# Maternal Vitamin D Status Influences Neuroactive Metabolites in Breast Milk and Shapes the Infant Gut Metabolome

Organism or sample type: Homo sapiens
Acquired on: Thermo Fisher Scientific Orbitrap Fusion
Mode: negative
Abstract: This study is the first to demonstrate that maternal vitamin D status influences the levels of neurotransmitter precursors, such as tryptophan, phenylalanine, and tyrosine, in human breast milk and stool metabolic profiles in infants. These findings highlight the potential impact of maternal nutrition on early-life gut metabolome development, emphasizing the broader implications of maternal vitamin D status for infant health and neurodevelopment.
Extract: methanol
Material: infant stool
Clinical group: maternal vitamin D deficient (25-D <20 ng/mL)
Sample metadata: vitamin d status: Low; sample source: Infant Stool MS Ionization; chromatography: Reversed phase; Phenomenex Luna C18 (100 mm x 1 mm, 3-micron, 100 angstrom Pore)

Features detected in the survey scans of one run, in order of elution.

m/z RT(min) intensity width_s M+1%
144.0666 33.14 2.4e4 11 -
177.0405 33.14 1.7e4 5 -
116.9284 33.15 1.3e5 5 -
617.4817 33.16 8.8e4 8 -
202.0713 33.16 2.2e4 5 -
134.8946 33.18 4.8e4 2 -
132.9234 33.18 4.1e4 5 -
116.9286 33.22 8.5e4 2 -
362.9556 33.24 2.6e4 9 -
116.9284 33.25 1.1e5 4 -
617.4816 33.25 9.3e4 4 50
576.9556 33.25 4.3e4 3 14
136.8916 33.25 1.8e4 8 -
134.8946 33.26 5.3e4 5 -
115.9207 33.27 1.1e5 3 -
100.9335 33.30 6.8e4 3 -
100.9335 33.33 1.0e5 2 -
117.0192 33.33 5.1e4 2 -
362.9558 33.33 2.9e4 7 -
116.9285 33.34 1.1e5 3 -
134.8946 33.34 4.1e4 4 -
144.0666 33.34 2.1e4 3 -
362.9832 33.34 1.9e4 8 -
144.9234 33.35 1.3e5 3 -
202.0712 33.37 2.0e4 5 -
112.9855 33.40 3.0e4 2 -
576.9557 33.40 2.9e4 2 -
117.0192 33.41 4.2e4 2 -
362.9824 33.41 2.3e4 6 -
202.0844 33.42 2.0e4 9 -
519.3907 33.44 3.1e4 4 -
325.1839 33.44 1.7e4 6 -
617.4817 33.46 8.8e4 4 43
576.9556 33.47 4.7e4 4 -
418.9732 33.47 1.8e4 4 -
362.9842 33.47 1.7e4 3 -
117.0192 33.51 4.6e4 2 -
158.0823 33.51 3.5e4 5 12
144.0666 33.51 2.1e4 9 -
116.9284 33.52 8.0e4 8 -
